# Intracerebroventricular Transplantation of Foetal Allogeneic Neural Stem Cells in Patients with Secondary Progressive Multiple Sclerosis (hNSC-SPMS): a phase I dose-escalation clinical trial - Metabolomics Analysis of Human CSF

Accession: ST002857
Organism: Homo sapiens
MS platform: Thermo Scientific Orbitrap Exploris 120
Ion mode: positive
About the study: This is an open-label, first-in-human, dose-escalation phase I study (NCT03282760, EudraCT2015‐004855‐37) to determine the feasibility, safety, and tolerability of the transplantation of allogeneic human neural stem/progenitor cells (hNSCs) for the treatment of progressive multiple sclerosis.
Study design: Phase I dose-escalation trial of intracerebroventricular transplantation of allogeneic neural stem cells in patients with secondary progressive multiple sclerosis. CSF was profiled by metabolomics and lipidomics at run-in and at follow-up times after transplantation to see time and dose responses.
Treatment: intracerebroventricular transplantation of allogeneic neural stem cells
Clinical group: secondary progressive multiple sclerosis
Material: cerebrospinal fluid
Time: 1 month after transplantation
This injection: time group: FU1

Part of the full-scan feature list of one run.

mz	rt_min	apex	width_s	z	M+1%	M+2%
98.5122	0.05	2.5e7	7	-	-	-
89.5069	0.05	1.5e7	7	-	-	-
110.0202	0.05	5.2e6	7	-	-	-
141.9586	0.05	4.6e6	6	1	3	-
182.9851	0.05	4.1e6	7	1	5	-
159.9691	0.05	1.7e6	6	1	4	-
87.0042	0.05	1.7e6	6	-	-	-
154.9902	0.05	1.5e6	7	-	-	-
97.5146	0.05	1.4e6	7	-	-	-
90.0085	0.05	9.2e5	7	-	-	-
99.0138	0.06	1.7e6	6	-	-	-
74.0964	0.06	1.7e6	6	-	-	-
77.9988	0.06	1.2e6	6	-	-	-
131.9743	0.06	9.3e5	6	1	3	-
113.9638	0.07	3.8e6	7	1	2	6
81.5207	0.58	1.1e7	2	1	1	2
70.0126	0.58	5.4e6	2	-	-	-
71.5292	0.58	1.5e6	1	-	-	-
73.5318	0.59	7.2e7	2	-	-	-
90.5260	0.59	1.8e7	2	-	-	-
74.5306	0.59	9.8e6	2	-	-	-
79.0180	0.59	5.5e6	2	-	-	-
94.5468	0.59	3.4e6	3	-	-	-
102.0341	0.59	2.6e6	2	-	-	-
167.0128	0.59	2.0e6	2	-	-	-
239.9666	0.59	1.5e6	2	1	9	13
257.9772	0.59	9.5e5	2	-	-	-
94.0452	0.59	3.9e7	3	1	1	-
151.0353	0.59	3.7e7	2	1	6	15
110.0089	0.59	1.1e7	2	1	3	13
241.9997	0.59	1.0e7	2	-	-	-
123.0405	0.59	6.0e6	2	1	14	-
125.9864	0.59	5.2e6	2	1	2	-
94.5457	0.59	4.9e6	3	-	-	-
243.9972	0.59	2.8e6	2	1	10	9
74.0334	0.59	2.5e6	2	-	-	-
92.0402	0.59	2.2e6	2	-	-	-
129.0201	0.59	1.9e6	1	1	11	3
146.0299	0.59	1.3e6	2	-	-	-
99.5314	0.59	1.2e6	1	-	-	-
143.9969	0.59	1.1e6	2	-	-	-
91.0449	0.59	1.1e6	2	-	-	-
91.0277	0.59	8.6e5	2	-	-	-
218.9836	0.59	8.5e5	2	-	-	-
82.5372	0.60	1.8e8	2	1	0	-
83.5360	0.60	3.0e7	2	-	-	-
83.0378	0.60	2.3e7	2	1	0	2
71.0291	0.60	2.2e7	2	1	1	1
128.0194	0.60	1.7e7	2	1	12	15
74.0323	0.60	7.2e6	2	-	-	-
102.5529	0.60	5.8e6	2	1	2	-
152.0361	0.60	5.0e6	2	1	8	6
100.0246	0.60	2.3e6	2	1	13	11
91.5425	0.60	1.7e6	3	-	-	-
89.5451	0.60	1.2e6	2	-	-	-
141.0510	0.60	1.1e6	2	1	15	15
95.0440	0.60	5.8e6	3	-	-	-
265.0157	0.60	5.4e6	2	1	24	29
223.9890	0.60	3.4e6	2	1	20	27
96.5529	0.60	3.2e6	2	-	-	-
71.5294	0.60	1.9e6	2	-	-	-
82.0140	0.60	1.7e6	2	1	9	16
84.0377	0.60	1.7e6	2	-	-	-
169.0458	0.60	1.5e6	2	1	14	14
72.0278	0.61	2.5e6	2	-	-	-
243.0002	0.61	2.2e6	2	-	-	-
111.0096	0.61	1.2e6	2	1	10	-
125.0380	0.61	9.4e5	2	-	-	-
147.1128	0.61	2.4e6	2	-	-	-
318.9374	0.62	1.7e6	1	1	22	25
386.9249	0.62	1.4e6	1	1	31	28
454.9124	0.62	1.1e6	2	1	31	33
522.9000	0.62	1.0e6	2	1	32	23
268.9605	0.62	9.7e5	1	1	23	29
204.9570	0.63	4.4e6	2	1	2	14
658.8746	0.63	8.8e5	2	1	38	24
272.9445	0.63	9.0e6	2	1	11	14
340.9319	0.63	5.0e6	2	1	13	13
476.9069	0.63	3.8e6	2	1	16	11
408.9194	0.64	5.1e6	2	1	16	13
544.8945	0.64	3.5e6	2	1	20	11
612.8820	0.64	2.9e6	2	1	21	15
680.8694	0.64	2.9e6	2	1	23	-
748.8569	0.64	2.5e6	2	1	32	16
816.8445	0.64	1.9e6	2	1	36	15
288.9222	0.64	1.5e6	2	-	-	-
884.8319	0.64	1.4e6	1	1	42	18
220.9345	0.64	1.1e6	2	-	-	-
424.8972	0.64	9.1e5	2	-	-	-
702.8640	0.64	1.8e7	1	1	10	3
634.8765	0.64	1.8e7	1	1	10	3
770.8514	0.64	1.2e7	1	1	12	-
838.8388	0.64	9.8e6	1	1	13	3
668.8703	0.64	6.1e6	1	-	-	-
906.8264	0.64	5.9e6	1	-	-	-
736.8578	0.64	5.6e6	1	-	-	-
425.2147	0.64	4.7e6	4	1	23	3
804.8452	0.64	3.8e6	1	-	-	-
600.8828	0.64	2.8e6	1	-	-	-
725.8604	0.64	1.9e6	1	1	48	-
691.8665	0.64	1.8e6	2	1	25	-
759.8540	0.64	1.7e6	1	-	-	-
353.2663	0.64	1.5e6	4	1	27	-
861.8352	0.64	1.4e6	1	1	47	-
559.1316	0.64	1.4e6	4	1	47	28
657.8729	0.64	1.3e6	1	-	-	-
974.8139	0.64	1.2e6	1	-	-	-
778.8382	0.64	1.1e6	1	1	23	-
710.8509	0.64	9.6e5	1	-	-	-
633.1506	0.64	9.6e5	4	1	40	28
226.9515	0.65	1.2e8	2	1	3	1
90.9768	0.65	3.5e7	2	1	1	-
430.9139	0.65	3.2e7	1	1	6	2
362.9265	0.65	2.9e7	2	1	5	2
158.9641	0.65	2.6e7	2	1	2	-
498.9015	0.65	2.2e7	1	1	8	3
566.8890	0.65	2.0e7	1	1	9	3
294.9390	0.65	1.1e7	2	1	4	2
242.9255	0.65	4.8e6	1	-	-	-
378.9004	0.65	1.6e6	1	-	-	-
446.8879	0.65	1.6e6	1	-	-	-
485.1128	0.65	1.4e6	4	1	31	21
514.8754	0.65	1.0e6	1	-	-	-
650.8506	0.65	9.1e5	1	-	-	-
420.8851	0.65	9.4e6	1	-	-	-
352.8976	0.65	8.3e6	1	-	-	-
354.8947	0.65	2.7e6	1	-	-	-
216.9227	0.66	4.3e7	1	1	2	32
342.8688	0.66	5.5e6	1	-	-	-
344.8658	0.66	3.7e6	1	-	-	-
468.8149	0.66	3.1e6	1	-	-	-
470.8119	0.66	2.9e6	1	-	-	-
284.9101	0.66	2.4e6	1	-	-	-
232.8966	0.66	2.3e6	1	-	-	-
219.0828	0.66	2.1e6	2	-	-	-
596.7581	0.66	1.8e6	1	-	-	-
189.1598	0.66	1.3e6	2	-	-	-
262.9156	0.66	9.8e5	1	-	-	-
392.7957	0.66	5.4e6	1	-	-	-
400.8274	0.66	4.3e6	1	-	-	-
402.8244	0.66	4.2e6	1	-	-	-
332.8400	0.66	3.9e6	1	-	-	-
334.8370	0.66	3.4e6	1	-	-	-
274.8813	0.66	3.3e6	1	-	-	-
276.8784	0.66	2.6e6	1	-	-	-
518.7418	0.66	2.5e6	1	-	-	-
458.7861	0.66	2.3e6	1	-	-	-
576.7006	0.66	1.7e6	1	-	-	-
516.7448	0.66	1.6e6	1	-	-	-
148.9353	0.66	1.6e6	2	-	-	-
462.7802	0.66	1.4e6	1	-	-	-
578.6977	0.66	1.4e6	1	-	-	-
520.7389	0.66	1.3e6	1	-	-	-
634.6593	0.66	1.2e6	1	-	-	-
336.8341	0.66	1.1e6	1	-	-	-
636.6564	0.66	1.0e6	1	-	-	-
206.8939	0.66	1.3e7	2	-	-	-
208.8909	0.66	8.1e6	2	-	-	-
264.8525	0.66	6.2e6	1	-	-	-
266.8496	0.66	5.7e6	1	-	-	-
324.8082	0.66	5.6e6	1	-	-	-
322.8112	0.66	4.4e6	1	-	-	-
390.7987	0.66	4.1e6	1	-	-	-
450.7543	0.66	3.2e6	1	-	-	-
508.7131	0.66	2.5e6	1	-	-	-
326.8053	0.66	2.5e6	1	-	-	-
394.7927	0.66	2.4e6	1	-	-	-
452.7514	0.66	2.2e6	1	-	-	-
448.7574	0.66	2.0e6	1	-	-	-
510.7101	0.66	1.9e6	1	-	-	-
268.8466	0.66	1.9e6	1	-	-	-
568.6688	0.66	1.7e6	1	-	-	-
210.8879	0.66	1.3e6	2	-	-	-
506.7160	0.66	1.1e6	1	-	-	-
222.8678	0.66	9.8e5	1	-	-	-
80.9479	0.67	3.2e7	2	-	-	-
82.9450	0.67	1.2e7	2	-	-	-
382.7669	0.67	6.1e6	1	-	-	-
138.9065	0.67	4.6e6	2	-	-	-
440.7255	0.67	4.2e6	1	-	-	-
384.7639	0.67	3.9e6	1	-	-	-
380.7698	0.67	3.7e6	1	-	-	-
442.7225	0.67	3.5e6	1	-	-	-
140.9035	0.67	3.3e6	1	-	-	-
96.9219	0.67	3.1e6	1	-	-	-
498.6843	0.67	3.0e6	1	-	-	-
500.6813	0.67	2.6e6	1	-	-	-
438.7285	0.67	2.3e6	1	-	-	-
558.6400	0.67	2.1e6	1	-	-	-
556.6429	0.67	1.8e6	1	-	-	-
560.6370	0.67	1.5e6	1	-	-	-
616.5987	0.67	1.4e6	1	-	-	-
502.6784	0.67	1.4e6	1	-	-	-
444.7195	0.67	1.4e6	1	-	-	-
496.6872	0.67	1.4e6	1	-	-	-
386.7609	0.67	1.2e6	1	-	-	-
614.6017	0.67	1.2e6	1	-	-	-
618.5957	0.67	1.1e6	1	-	-	-
398.7407	0.67	8.5e5	1	-	-	-
256.8207	0.67	1.3e7	2	-	-	-
254.8237	0.67	1.0e7	2	-	-	-
191.0402	0.67	6.4e6	2	1	5	-
314.7794	0.67	6.4e6	2	-	-	-
372.7380	0.67	6.3e6	2	-	-	-
258.8178	0.67	6.1e6	2	-	-	-
198.8621	0.67	5.9e6	2	-	-	-
196.8651	0.67	5.7e6	2	-	-	-
430.6966	0.67	5.3e6	2	-	-	-
374.7350	0.67	5.3e6	2	-	-	-
432.6937	0.67	4.9e6	2	-	-	-
316.7764	0.67	4.1e6	2	-	-	-
312.7823	0.67	4.0e6	2	-	-	-
370.7409	0.67	3.2e6	2	-	-	-
490.6524	0.67	3.0e6	1	-	-	-
434.6907	0.67	2.7e6	1	-	-	-
488.6554	0.67	2.7e6	2	-	-	-
548.6112	0.67	2.2e6	1	-	-	-
428.6996	0.67	2.1e6	2	-	-	-
376.7320	0.67	2.1e6	2	-	-	-
200.8592	0.67	1.8e6	2	-	-	-
492.6495	0.67	1.8e6	2	-	-	-
546.6140	0.67	1.7e6	1	-	-	-
550.6081	0.67	1.6e6	1	-	-	-
606.5698	0.67	1.5e6	1	-	-	-
188.1756	0.67	1.5e6	1	-	-	-
225.0344	0.67	1.5e6	1	-	-	-
248.9989	0.67	1.5e6	2	-	-	-
318.7735	0.67	1.4e6	2	-	-	-
260.8148	0.67	1.4e6	2	-	-	-
608.5669	0.67	1.3e6	1	-	-	-
388.7119	0.67	1.1e6	1	-	-	-
486.6583	0.67	1.1e6	2	-	-	-
604.5728	0.67	1.1e6	1	-	-	-
272.7947	0.67	1.0e6	2	-	-	-
436.6877	0.67	9.5e5	1	-	-	-
364.9161	0.67	9.3e5	2	-	-	-
366.9132	0.67	9.2e5	2	-	-	-
390.7090	0.67	8.8e5	1	-	-	-
330.7533	0.67	8.5e5	1	-	-	-
203.0525	0.68	1.1e8	1	1	7	1
147.0764	0.68	1.7e7	1	1	6	-
205.0681	0.68	8.5e6	1	1	6	-
169.0583	0.68	8.1e6	1	1	5	-
383.1159	0.68	5.7e6	1	1	11	-
175.1188	0.68	5.3e6	1	1	7	-
219.0264	0.68	4.5e6	1	1	5	8
130.0499	0.68	4.5e6	1	-	-	-
196.1179	0.68	3.9e6	1	-	-	-
175.0576	0.68	3.8e6	1	-	-	-
188.1392	0.68	2.4e6	1	-	-	-
120.0656	0.68	1.9e6	1	-	-	-
782.4426	0.68	1.6e6	1	-	-	-
140.0682	0.68	1.6e6	2	-	-	-
780.4457	0.68	1.5e6	1	-	-	-
670.7160	0.68	1.4e6	1	-	-	-
784.4396	0.68	1.2e6	1	-	-	-
151.0478	0.68	1.2e6	1	-	-	-
164.0293	0.68	1.0e6	1	-	-	-
306.9576	0.68	1.0e6	2	-	-	-
672.7130	0.68	9.5e5	1	-	-	-
498.8368	0.68	8.9e5	2	-	-	-
846.5885	0.68	8.8e5	1	-	-	-
162.1124	0.68	3.3e7	1	1	8	-
104.1071	0.68	2.1e7	1	1	5	-
494.8428	0.68	4.5e6	1	1	6	65
318.9698	0.68	4.5e6	2	1	6	63
376.9284	0.68	3.5e6	2	1	6	98
188.1029	0.68	3.3e6	1	-	-	-
492.8458	0.68	2.7e6	1	1	7	-
612.7571	0.68	1.4e6	1	-	-	-
380.9226	0.68	1.2e6	2	-	-	-
610.7600	0.68	1.2e6	1	-	-	-
552.8017	0.68	1.2e6	2	-	-	-
261.0112	0.68	1.0e6	1	-	-	-
668.7188	0.68	1.0e6	1	-	-	-
554.7985	0.68	8.8e5	1	-	-	-
114.0663	0.69	3.8e7	1	1	5	1
76.0757	0.69	9.3e6	1	-	-	-
132.0768	0.69	2.5e7	1	1	4	-
74.0601	0.69	1.1e7	1	-	-	-
136.0482	0.69	5.6e6	1	1	5	13
181.0083	0.69	3.4e6	1	-	-	-
154.0587	0.69	2.7e6	1	-	-	-
249.1071	0.69	1.3e6	1	-	-	-
238.9670	0.69	1.1e6	1	-	-	-
121.0721	0.70	7.3e6	1	-	-	-
198.0873	0.70	1.8e6	1	-	-	-
215.0161	0.70	3.7e7	1	1	6	1
204.1230	0.70	2.2e7	1	1	10	-
160.1332	0.70	4.4e6	1	1	7	-
247.0424	0.70	4.0e6	1	1	8	-
229.1546	0.70	3.9e6	1	1	12	-
241.1546	0.70	3.1e6	1	1	13	-
451.0072	0.70	3.0e6	1	-	-	-
429.0251	0.70	2.4e6	1	-	-	-
472.9891	0.70	1.9e6	1	-	-	-
316.9387	0.70	1.8e6	1	-	-	-
327.0799	0.70	1.7e6	1	-	-	-
282.1196	0.70	1.5e6	1	-	-	-
221.0032	0.70	1.4e6	1	-	-	-
158.1175	0.70	1.3e6	1	-	-	-
144.1019	0.70	1.3e6	1	-	-	-
157.0971	0.70	1.3e6	1	-	-	-
218.1386	0.70	1.2e6	1	-	-	-
173.0420	0.70	1.2e6	1	-	-	-
171.1127	0.70	1.1e6	1	-	-	-
212.1030	0.70	1.1e6	1	-	-	-
111.0555	0.70	1.1e6	1	-	-	-
230.1863	0.70	1.1e6	1	-	-	-
236.9981	0.71	2.0e7	1	1	7	-
118.0864	0.71	1.5e7	1	1	5	3
132.1019	0.71	1.4e7	1	1	6	-
182.0811	0.71	4.5e6	1	1	9	-
130.0500	0.71	4.1e6	1	1	6	-
261.0580	0.71	3.8e6	1	-	-	-
258.9801	0.71	3.7e6	1	1	4	-
169.0356	0.71	3.5e6	1	-	-	-
173.0784	0.71	2.5e6	1	1	4	-
86.0966	0.71	2.2e6	1	-	-	-
439.0435	0.71	1.8e6	1	1	13	-
262.1285	0.71	1.4e6	1	-	-	-
150.0583	0.71	1.3e6	1	-	-	-
72.0807	0.71	1.3e6	1	-	-	-
305.0979	0.71	8.5e5	1	-	-	-
166.0862	0.71	3.2e6	2	1	10	-
181.0528	0.71	1.8e6	1	-	-	-
217.1046	0.72	6.9e6	2	1	9	-
195.1227	0.72	8.6e5	2	1	9	-
261.1308	0.74	1.3e6	3	1	10	-
236.9982	0.79	8.5e5	4	1	6	-
172.9770	0.87	2.0e6	5	1	5	-
173.0420	0.89	1.0e6	1	1	6	-
169.0356	0.89	2.6e6	1	1	6	-
215.0161	0.90	4.6e7	1	1	7	1
210.0609	0.90	2.5e6	1	-	-	-
437.9729	0.90	2.4e6	1	1	29	-
150.0583	0.90	1.9e6	1	-	-	-
129.0184	0.90	1.6e6	1	-	-	-
407.0432	0.90	1.1e6	1	-	-	-
287.9801	0.90	1.1e6	1	1	8	51
166.0532	0.90	9.8e5	1	-	-	-
230.9901	0.90	8.7e5	1	-	-	-
175.0237	0.90	8.4e5	1	1	5	-
371.1013	0.91	1.9e6	68	1	24	-
242.9825	0.91	1.5e6	2	1	7	-
335.9775	0.91	1.2e6	1	1	8	-
130.0500	0.91	3.7e6	1	1	6	-
182.0811	0.92	8.3e6	2	1	10	1
165.0546	0.92	1.5e6	2	1	9	-
181.0529	0.93	1.4e6	3	1	7	4
172.9770	0.94	2.0e6	8	1	3	-
132.1020	0.99	1.0e7	8	1	6	-
86.0966	0.99	1.6e6	8	1	4	-
331.2844	1.02	1.6e6	66	-	-	-
463.1309	1.03	9.4e5	61	-	-	-
173.0784	1.07	1.0e6	6	1	6	-
232.9801	1.12	1.1e6	7	1	5	4
158.9613	1.38	3.7e6	46	-	-	-
99.5124	1.38	2.0e6	60	-	-	-
90.5260	1.41	9.5e5	59	-	-	-
166.0862	1.46	5.9e6	14	1	10	1
145.0496	1.59	8.5e5	67	-	-	-
217.1046	1.73	3.2e6	2	1	9	-
195.1227	1.73	9.4e5	2	1	9	-
384.1151	1.73	2.0e6	1	1	14	-
186.9562	1.73	1.2e6	42	-	-	-
181.0720	1.75	2.8e6	1	1	7	-
261.1308	1.77	1.9e7	1	1	11	1
239.1489	1.77	1.1e7	1	1	11	1
207.1104	1.77	4.3e6	1	1	10	-
185.1284	1.77	3.8e6	1	1	11	-
256.1755	1.77	1.9e6	1	1	9	-
284.2068	1.77	9.0e5	1	-	-	-
205.0971	1.78	1.9e7	1	1	13	-
188.0705	1.78	1.6e7	1	1	12	-
305.1571	1.78	9.4e6	1	1	14	-
283.1751	1.78	5.0e6	1	1	13	-
300.2017	1.78	4.5e6	1	1	13	-
95.0606	1.79	3.0e6	2	1	4	-
344.2280	1.79	2.7e6	1	-	-	-
349.1834	1.79	2.3e6	1	1	15	-
327.2015	1.79	1.2e6	1	-	-	-
231.1203	1.80	1.7e6	1	-	-	-
388.2542	1.80	1.2e6	1	-	-	-
393.2097	1.80	1.0e6	1	-	-	-
130.1592	1.80	1.5e6	2	1	7	-
241.2036	1.82	1.1e6	1	-	-	-
229.1047	1.83	1.3e6	1	-	-	-
197.1285	1.83	1.3e6	1	-	-	-
195.0877	1.83	8.9e5	1	-	-	-
202.0475	1.84	3.1e6	1	1	11	-
180.0995	1.84	2.2e6	1	-	-	-
163.0390	1.84	1.8e6	1	-	-	-
215.1254	1.84	1.7e6	1	-	-	-
245.1360	1.84	1.0e6	1	-	-	-
210.1101	1.84	2.0e6	1	-	-	-
170.1176	1.84	1.5e6	1	-	-	-
156.1019	1.84	4.6e6	1	1	10	-
111.0204	1.84	2.1e6	20	-	-	-
273.1309	1.85	2.1e6	1	-	-	-
